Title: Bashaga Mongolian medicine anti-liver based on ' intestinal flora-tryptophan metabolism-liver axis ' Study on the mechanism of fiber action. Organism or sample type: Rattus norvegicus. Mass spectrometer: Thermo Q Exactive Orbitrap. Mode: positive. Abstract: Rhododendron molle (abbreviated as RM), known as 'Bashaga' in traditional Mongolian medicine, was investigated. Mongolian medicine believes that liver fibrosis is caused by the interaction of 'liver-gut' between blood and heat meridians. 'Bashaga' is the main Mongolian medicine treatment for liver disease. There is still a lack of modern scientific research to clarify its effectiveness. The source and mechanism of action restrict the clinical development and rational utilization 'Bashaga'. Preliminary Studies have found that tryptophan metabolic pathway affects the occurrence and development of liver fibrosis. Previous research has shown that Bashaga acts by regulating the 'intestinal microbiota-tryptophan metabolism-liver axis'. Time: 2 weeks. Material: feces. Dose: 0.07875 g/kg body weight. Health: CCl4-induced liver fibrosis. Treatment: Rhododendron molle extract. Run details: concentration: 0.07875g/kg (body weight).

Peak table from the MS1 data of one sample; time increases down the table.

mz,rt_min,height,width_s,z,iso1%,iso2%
389.320,6.26,3.3e5,9,-,-,-
257.190,6.26,3.0e5,17,-,-,-
519.312,6.26,2.8e5,15,-,-,-
157.101,6.26,2.7e5,19,-,-,-
171.117,6.26,2.6e5,15,-,-,-
530.353,6.26,2.6e5,40,-,-,-
517.315,6.26,2.3e5,15,-,-,-
823.538,6.29,2.1e6,9,1,49,-
357.260,6.29,1.3e6,11,-,-,-
518.279,6.29,1.1e6,11,1,23,-
277.667,6.29,1.1e6,11,-,-,-
395.331,6.29,1.0e6,11,-,-,-
207.138,6.29,9.9e5,13,-,-,-
531.273,6.29,9.6e5,15,-,-,-
429.336,6.29,8.2e5,13,-,-,-
488.246,6.29,8.0e5,11,-,-,-
490.247,6.29,6.3e5,11,-,-,-
191.179,6.29,6.1e5,13,-,-,-
205.159,6.29,5.9e5,11,-,-,-
266.159,6.29,5.3e5,9,-,-,-
263.201,6.29,5.3e5,15,-,-,-
357.309,6.29,5.3e5,15,-,-,-
237.185,6.29,5.1e5,11,-,-,-
410.217,6.29,5.1e5,9,-,-,-
839.510,6.29,5.0e5,9,-,-,-
431.277,6.29,4.7e5,8,-,-,-
721.324,6.29,4.7e5,13,-,-,-
441.225,6.29,4.6e5,9,-,-,-
804.457,6.29,4.2e5,15,-,-,-
642.369,6.29,4.1e5,24,-,-,-
529.272,6.29,3.9e5,15,-,-,-
227.635,6.29,3.7e5,13,-,-,-
330.264,6.29,3.5e5,84,-,-,-
391.246,6.29,3.5e5,11,-,-,-
218.629,6.29,3.3e5,13,-,-,-
809.414,6.29,3.3e5,13,-,-,-
533.268,6.29,3.2e5,9,-,-,-
554.281,6.29,2.7e5,21,-,-,-
535.269,6.29,2.5e5,9,-,-,-
501.356,6.29,2.3e5,19,-,-,-
455.278,6.29,1.9e5,26,-,-,-
162.136,6.29,1.9e5,13,-,-,-
108.023,6.29,1.7e5,32,-,-,-
335.258,6.33,2.0e6,11,-,-,-
471.347,6.33,1.9e6,11,1,34,-
550.410,6.33,1.2e6,6,-,-,-
257.154,6.33,8.2e5,11,-,-,-
532.368,6.33,7.8e5,11,-,-,-
296.295,6.33,7.2e5,15,-,-,-
401.232,6.33,4.4e5,17,-,-,-
393.297,6.33,3.4e5,13,-,-,-
399.289,6.33,2.8e5,13,-,-,-
233.190,6.33,2.8e5,13,-,-,-
417.300,6.33,2.7e5,13,-,-,-
388.292,6.33,2.0e5,15,-,-,-
427.354,6.36,1.2e6,15,1,23,-
266.284,6.36,7.6e5,15,-,-,-
344.316,6.36,4.4e5,17,-,-,-
598.336,6.36,4.2e5,13,-,-,-
398.326,6.36,3.9e5,11,-,-,-
307.227,6.36,3.0e5,11,-,-,-
447.272,6.36,2.4e5,21,-,-,-
328.321,6.40,1.5e6,11,1,24,-
449.336,6.40,1.0e6,11,-,-,-
454.292,6.40,7.6e5,9,-,-,-
325.252,6.40,6.7e5,15,-,-,-
285.290,6.40,2.7e5,35,-,-,-
370.295,6.40,2.3e5,17,-,-,-
337.252,6.43,1.8e6,9,-,-,-
247.141,6.43,1.3e6,9,-,-,-
267.654,6.43,1.1e6,9,-,-,-
582.342,6.43,1.1e6,9,-,-,-
256.146,6.43,1.0e6,9,-,-,-
429.240,6.43,9.8e5,9,-,-,-
265.151,6.43,9.2e5,9,-,-,-
358.294,6.43,8.4e5,9,-,-,-
276.659,6.43,6.2e5,6,-,-,-
390.358,6.43,5.5e5,9,-,-,-
428.324,6.43,3.9e5,49,-,-,-
327.268,6.43,3.8e5,21,-,-,-
421.346,6.43,3.0e5,15,-,-,-
372.262,6.43,2.9e5,6,-,-,-
201.993,6.43,2.6e5,69,-,-,-
525.319,6.43,2.3e5,21,-,-,-
124.040,6.43,2.1e5,80,-,-,-
201.976,6.43,2.0e5,24,-,-,-
113.036,6.43,1.8e5,30,-,-,-
323.222,6.47,2.4e6,9,-,-,-
122.547,6.47,2.4e6,88,-,-,-
616.426,6.47,8.8e5,13,1,33,-
346.332,6.47,7.2e5,11,-,-,-
146.060,6.47,7.1e5,13,-,-,-
162.055,6.47,6.2e5,15,-,-,-
305.211,6.47,6.2e5,13,-,-,-
111.541,6.47,5.7e5,84,-,-,-
440.360,6.47,3.8e5,15,-,-,-
528.317,6.47,3.1e5,32,-,-,-
580.327,6.47,3.1e5,13,-,-,-
162.984,6.47,3.1e5,80,-,-,-
190.050,6.47,3.0e5,43,-,-,-
305.247,6.47,2.9e5,17,-,-,-
196.017,6.47,2.6e5,48,-,-,-
102.533,6.47,2.4e5,82,-,-,-
311.221,6.47,2.4e5,26,-,-,-
330.337,6.50,1.6e6,9,1,23,-
452.421,6.50,1.4e6,13,1,30,-
527.384,6.50,7.6e5,9,-,-,-
208.061,6.50,5.3e5,15,-,-,-
620.319,6.50,2.6e5,13,-,-,-
661.405,6.50,2.0e5,17,-,-,-
457.255,6.50,2.0e5,13,-,-,-
437.194,6.54,1.4e6,9,-,-,-
390.321,6.54,9.8e5,13,-,-,-
123.049,6.54,3.1e5,50,-,-,-
401.305,6.54,2.7e5,13,-,-,-
289.180,6.54,2.6e5,15,-,-,-
347.221,6.54,2.5e5,13,-,-,-
296.230,6.54,2.2e5,15,-,-,-
507.310,6.54,2.0e5,35,-,-,-
175.981,6.54,1.8e5,30,-,-,-
429.373,6.54,1.6e5,13,-,-,-
499.340,6.58,1.1e6,11,1,40,-
533.293,6.58,6.2e5,13,-,-,-
165.091,6.58,3.3e5,13,-,-,-
150.027,6.58,2.9e5,84,-,-,-
434.337,6.58,2.8e5,13,-,-,-
353.353,6.58,2.7e5,9,-,-,-
411.289,6.61,6.1e5,11,-,-,-
225.029,6.61,3.8e5,54,-,-,-
584.431,6.61,3.5e5,9,-,-,-
401.268,6.61,2.9e5,22,-,-,-
272.241,6.61,2.4e5,13,-,-,-
424.342,6.65,1.1e6,9,-,-,-
630.405,6.65,1.0e6,15,1,42,-
448.325,6.65,6.6e5,15,-,-,-
295.190,6.65,6.4e5,9,-,-,-
268.300,6.65,5.6e5,13,-,-,-
281.295,6.65,3.3e5,9,-,-,-
598.305,6.65,3.0e5,11,-,-,-
407.295,6.65,1.7e5,20,-,-,-
455.315,6.69,2.0e6,11,1,34,-
219.138,6.69,1.9e6,13,1,15,-
437.305,6.69,1.2e6,9,-,-,-
335.219,6.69,8.1e5,24,-,-,-
482.363,6.69,6.8e5,9,-,-,-
227.180,6.69,6.2e5,11,-,-,-
449.326,6.69,5.1e5,15,-,-,-
599.392,6.69,4.3e5,11,-,-,-
242.284,6.69,4.2e5,24,-,-,-
287.201,6.69,4.1e5,15,-,-,-
345.243,6.69,3.2e5,13,-,-,-
635.361,6.69,3.0e5,13,-,-,-
466.353,6.69,2.0e5,13,-,-,-
405.312,6.72,1.1e6,11,1,17,-
399.290,6.72,1.0e6,9,-,-,-
774.411,6.72,8.8e5,13,1,37,-
445.304,6.72,7.3e5,15,1,30,-
445.278,6.72,6.3e5,11,-,-,-
207.138,6.72,6.3e5,15,-,-,-
515.335,6.72,4.7e5,20,1,36,-
385.310,6.72,4.0e5,11,-,-,-
779.366,6.72,3.6e5,13,-,-,-
414.308,6.72,2.2e5,41,-,-,-
171.117,6.72,2.1e5,15,-,-,-
112.967,6.72,1.7e5,45,-,-,-
158.003,6.72,1.6e5,39,-,-,-
314.305,6.76,1.9e6,11,1,22,-
395.331,6.76,1.7e6,15,1,25,-
291.185,6.76,9.5e5,6,-,-,-
517.350,6.76,8.5e5,30,1,28,-
547.272,6.76,7.6e5,11,-,-,-
612.322,6.76,6.6e5,19,1,22,-
231.174,6.76,6.2e5,17,-,-,-
586.340,6.76,6.0e5,13,-,-,-
357.167,6.76,6.0e5,9,-,-,-
341.247,6.76,5.4e5,15,-,-,-
207.174,6.76,5.2e5,43,-,-,-
200.227,6.76,4.1e5,15,-,-,-
462.258,6.76,4.1e5,9,-,-,-
700.411,6.76,4.1e5,17,-,-,-
489.357,6.76,3.7e5,24,-,-,-
387.252,6.76,3.4e5,19,-,-,-
267.232,6.76,3.2e5,9,-,-,-
389.320,6.76,3.1e5,17,-,-,-
452.277,6.76,2.8e5,13,-,-,-
603.331,6.76,2.6e5,11,-,-,-
225.148,6.76,2.5e5,17,-,-,-
617.277,6.76,2.3e5,15,-,-,-
329.248,6.76,2.3e5,35,-,-,-
513.319,6.76,2.1e5,15,-,-,-
524.371,6.76,2.1e5,13,-,-,-
313.216,6.76,2.1e5,13,-,-,-
535.325,6.76,1.9e5,13,-,-,-
456.355,6.76,1.9e5,17,-,-,-
200.250,6.76,1.6e5,24,-,-,-
377.320,6.79,1.7e6,13,1,24,-
251.164,6.79,1.7e6,9,-,-,-
173.133,6.79,1.5e6,11,-,-,-
290.177,6.79,1.5e6,11,-,-,-
201.164,6.79,1.4e6,13,1,21,-
